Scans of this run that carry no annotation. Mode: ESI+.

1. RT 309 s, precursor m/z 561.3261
- large: 124.989 177.107 213.110 227.135 286.130 340.176 373.224 374.233 377.167 401.210 409.111 446.686 455.744 543.281 543.318 558.274 559.304 561.328

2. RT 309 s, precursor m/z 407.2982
- large: 81.069 99.085 109.067 157.123 158.126 175.128 228.089 245.071 306.142 318.182 336.155
- medium: 159.075 227.129 279.178 280.242 300.179 307.197 359.104

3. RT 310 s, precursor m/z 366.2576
- large: 161.090 167.099 185.121 227.993 232.133 247.154 266.238 269.221 309.095 315.196 323.126 326.145 333.207 341.111 348.252 349.192 349.253 366.260

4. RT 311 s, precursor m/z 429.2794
- large: 136.923 172.941 254.240 341.131 342.129 359.141 361.152 364.146 429.276
- medium: 89.059 93.074 129.091 154.931 190.944 224.146 347.110 365.139 382.150

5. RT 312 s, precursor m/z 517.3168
- large: 269.168 517.323
- medium: 81.069 95.083 95.104 97.031 101.055 123.117 128.081 129.071 135.008 156.083 265.166 270.180 272.263 277.150 289.147 297.176

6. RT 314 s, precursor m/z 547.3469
- large: 85.065 125.093 177.107 178.109 227.126 230.243 359.237 369.233 387.236 388.231 529.333 545.367
- medium: 97.102 163.109 171.102 200.237 420.333 511.324

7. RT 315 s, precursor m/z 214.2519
- large: 214.250
- medium: 109.101 123.083 155.141 187.058 195.142 198.974

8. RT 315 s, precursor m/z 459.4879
- large: 230.248
- medium: 159.078 160.092 172.106 173.085 181.132 199.131 212.246 227.134 232.272 243.130 253.198 304.160 384.820 443.332 444.312 459.490
- small: 231.168

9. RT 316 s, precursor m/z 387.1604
- large: 154.929 175.014 331.126 341.131 359.138
- medium: 111.083 135.081 136.920 222.895 227.051 227.128 231.080 257.167 281.048 342.132 359.194 360.147 382.156

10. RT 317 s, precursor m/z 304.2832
- large: 93.068 94.074 107.079 115.073 127.073 152.101 163.079 179.110 193.123 233.067 245.168 249.266 256.260 259.202 269.261 285.199 286.147 289.275

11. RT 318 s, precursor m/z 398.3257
- large: 398.324
- medium: 95.085 119.083 140.143 147.104 164.063 165.129 175.031 189.054 211.124 211.211 234.112 245.110 317.239 336.210 353.290 380.239 396.156

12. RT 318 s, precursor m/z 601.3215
- large: 104.111 119.084 123.078 125.099 149.056 159.140 175.097 175.124 195.145 210.117 227.130 230.247 234.209 239.210 302.692 413.213 569.345 583.315

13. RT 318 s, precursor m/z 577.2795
- large: 171.099 227.125 311.125 387.236 388.240 415.234
- medium: 125.095 189.111 245.137 369.230 370.230 389.247 397.219 398.222 539.325 540.321 557.331 558.334

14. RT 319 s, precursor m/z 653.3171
- large: 177.949 190.953 213.964 305.102 323.121 341.132 364.146
- medium: 195.958 267.130 288.914 293.927 311.870 343.138 359.144 378.140 403.226 441.304 511.314

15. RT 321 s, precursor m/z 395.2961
- large: 89.061 125.092 133.083 147.114 167.109 195.130 201.188 263.130 395.301
- medium: 97.008 113.123 115.088 125.058 151.109 177.109 195.112 311.124 393.219

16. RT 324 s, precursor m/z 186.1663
- large: 128.105 186.167
- medium: 100.078 114.092 122.090 123.118 125.989 129.096 139.115 140.105 142.122 143.127 144.894 151.075 156.137 161.128 175.092 182.153

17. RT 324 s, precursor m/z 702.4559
- large: 166.996 189.111 288.250 317.229 349.170
- medium: 82.047 89.062 121.062 133.083 199.117 270.240 272.234 281.142 313.691 373.183 375.260 416.231 498.273

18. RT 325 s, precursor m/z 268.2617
- large: 268.260
- medium: 85.096 95.089 98.985 111.078 121.099 125.093 133.104 147.118 153.095 191.177 229.222 235.110 236.093 239.129 249.140
- small: 109.096 252.256

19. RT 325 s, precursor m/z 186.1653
- large: 114.096 123.120 128.106 133.097 143.998
- medium: 148.976

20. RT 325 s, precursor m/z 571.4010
- large: 103.079 117.097 120.959 122.004 133.088 171.093 177.088 177.110 179.144 215.152 227.126 229.135 289.142 290.145 419.823 437.275 555.308 571.406

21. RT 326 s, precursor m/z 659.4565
- large: 133.086 173.132 177.114 227.124 453.251 659.448
- medium: 99.118 114.136 264.151 353.219 394.303 398.214 427.273 472.251 547.323 623.347 624.338 657.463

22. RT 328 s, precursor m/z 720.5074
- large: 87.059 117.095 125.093 133.085 179.049 181.119 183.139 184.068 226.220 238.190 244.227 279.172 286.160 401.287 440.261 581.802 705.503 717.731

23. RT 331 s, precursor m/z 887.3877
- large: 887.382
- medium: 163.077 166.050 177.102 207.085 227.130 318.310 357.232 362.156 483.209 753.748 783.474 806.092 865.506 867.379 883.438 883.494 884.487

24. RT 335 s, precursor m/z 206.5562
- large: 105.034 195.049 197.009
- medium: 104.947 106.039 150.986 154.980 160.989 161.999 173.122 178.108 179.002 179.118 186.037 196.048 197.052 199.015 204.056

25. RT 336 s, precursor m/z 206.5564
- large: 105.032 105.093 165.126 178.122 197.002 204.061 204.772
- medium: 141.084 162.007

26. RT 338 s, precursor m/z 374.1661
- large: 149.060 263.234
- medium: 95.083 98.984 135.120 137.059 166.093 183.139 204.107 221.168 231.062 255.255 269.277 282.276 291.207 295.233 351.153 374.163

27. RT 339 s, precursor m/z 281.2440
- large: 83.087 97.110 109.065 111.120 118.997 121.104 153.171 155.138 175.156 253.169 281.248
- medium: 95.086 136.116 164.152 166.162 190.173 198.102 253.258

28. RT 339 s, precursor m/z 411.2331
- large: 411.227
- medium: 123.085 151.107 159.072 183.169 225.153 257.049 285.179 294.182 321.253 341.244 355.217 361.683 363.223 381.741 383.152 392.292 398.200

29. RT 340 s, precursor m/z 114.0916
- large: 114.091
- medium: 80.538

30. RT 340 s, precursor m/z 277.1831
- large: 83.088 95.085 109.108 117.067 133.083 137.130 162.101 191.095 205.091 214.125 219.133 224.111 225.109 233.134 243.211 252.212 253.136 267.159

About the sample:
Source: Homo sapiens
Mass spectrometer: maXis
Study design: Forensic study of skin chemistry from swabs of volunteers' hands (fingers and palm) and of their personal objects such as phones, keys and wallets. Samples come from many healthy volunteers, analysed by LC-MS/MS.
Method: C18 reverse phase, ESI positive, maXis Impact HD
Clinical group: healthy
Material: skin swab, index finger
Extract: ethanol-water (1:1)
Data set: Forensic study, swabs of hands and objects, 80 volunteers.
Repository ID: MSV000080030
